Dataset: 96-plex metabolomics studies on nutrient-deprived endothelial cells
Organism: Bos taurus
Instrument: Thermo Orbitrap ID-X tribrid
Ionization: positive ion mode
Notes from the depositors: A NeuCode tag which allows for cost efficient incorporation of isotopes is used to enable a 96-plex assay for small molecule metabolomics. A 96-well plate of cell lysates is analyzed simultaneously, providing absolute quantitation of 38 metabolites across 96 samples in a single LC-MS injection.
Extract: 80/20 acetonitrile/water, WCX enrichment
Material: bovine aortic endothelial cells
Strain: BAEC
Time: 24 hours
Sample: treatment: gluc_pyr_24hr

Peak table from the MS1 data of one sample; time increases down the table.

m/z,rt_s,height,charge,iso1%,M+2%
214.249,499,1.5e5,-,-,-
299.286,499,1.3e5,-,-,-
245.259,500,4.3e5,-,-,-
244.282,500,4.3e5,-,-,-
241.240,500,2.0e5,-,-,-
251.204,500,1.1e5,-,-,-
209.224,500,8.8e5,1,16,-
215.215,500,6.1e5,1,11,-
209.235,500,5.2e5,-,-,-
208.213,500,4.1e5,-,-,-
212.196,500,3.6e5,-,-,-
209.216,500,2.5e5,-,-,-
207.204,500,2.0e5,-,-,-
214.250,500,1.9e5,-,-,-
208.216,500,1.7e5,-,-,-
210.223,500,1.5e5,-,-,-
217.226,500,1.3e5,-,-,-
211.241,500,1.3e5,-,-,-
293.336,501,5.4e5,-,-,-
296.347,501,1.8e5,-,-,-
300.292,501,1.4e5,-,-,-
299.363,501,1.3e5,-,-,-
241.252,502,9.2e5,-,-,-
241.243,502,8.1e5,-,-,-
251.302,502,7.1e5,-,-,-
241.246,502,6.2e5,-,-,-
241.249,502,4.8e5,-,-,-
247.287,502,4.4e5,-,-,-
248.287,502,4.0e5,-,-,-
249.213,502,2.3e5,-,-,-
216.273,502,1.2e6,-,-,-
211.218,502,7.2e5,-,-,-
211.229,502,7.0e5,-,-,-
209.205,502,5.3e5,-,-,-
208.220,502,4.6e5,-,-,-
216.263,502,3.2e5,-,-,-
214.237,502,2.1e5,-,-,-
211.245,502,1.5e5,-,-,-
208.232,502,1.4e5,-,-,-
212.229,502,1.2e5,-,-,-
292.327,502,1.7e5,-,-,-
299.285,502,1.1e5,-,-,-
240.246,503,1.1e6,-,-,-
241.258,503,7.7e5,-,-,-
249.299,503,6.9e5,-,-,-
247.289,503,5.7e5,-,-,-
243.249,503,5.2e5,-,-,-
250.305,503,5.1e5,-,-,-
249.296,503,4.0e5,-,-,-
251.271,503,3.8e5,-,-,-
244.277,503,3.7e5,-,-,-
244.262,503,2.4e5,-,-,-
240.236,503,2.1e5,-,-,-
249.311,503,1.6e5,-,-,-
213.255,503,1.0e6,-,-,-
211.247,503,5.2e5,-,-,-
212.251,503,3.3e5,-,-,-
213.263,503,2.3e5,-,-,-
213.245,503,2.1e5,-,-,-
214.211,503,1.5e5,-,-,-
302.229,504,3.2e5,-,-,-
294.340,504,1.8e5,-,-,-
216.255,505,9.1e5,-,-,-
214.250,505,8.7e5,-,-,-
212.241,505,7.2e5,-,-,-
212.256,505,5.9e5,-,-,-
212.233,505,4.4e5,-,-,-
211.259,505,2.5e5,-,-,-
210.234,505,2.4e5,-,-,-
210.224,505,2.4e5,-,-,-
208.202,505,1.8e5,-,-,-
209.218,505,1.6e5,-,-,-
209.211,505,1.6e5,-,-,-
208.228,505,1.3e5,-,-,-
214.272,505,1.2e5,-,-,-
214.243,505,1.2e5,-,-,-
210.215,505,1.1e5,-,-,-
299.263,505,1.4e5,-,-,-
209.224,506,1.1e6,1,13,-
216.281,506,1.0e6,-,-,-
211.230,506,6.9e5,-,-,-
212.252,506,3.7e5,-,-,-
211.236,506,3.3e5,-,-,-
210.238,506,2.6e5,-,-,-
212.263,506,1.6e5,-,-,-
300.267,507,1.6e5,1,24,-
212.243,508,5.8e5,-,-,-
217.276,508,5.2e5,-,-,-
217.272,508,5.1e5,-,-,-
212.257,508,4.5e5,-,-,-
212.265,508,2.9e5,-,-,-
210.206,508,1.3e5,-,-,-
302.229,508,6.9e5,-,-,-
301.225,508,6.8e5,-,-,-
301.223,508,6.8e5,-,-,-
300.220,508,6.3e5,-,-,-
302.232,508,5.9e5,-,-,-
294.339,508,2.0e5,-,-,-
299.263,508,1.9e5,-,-,-
299.210,508,1.4e5,-,-,-
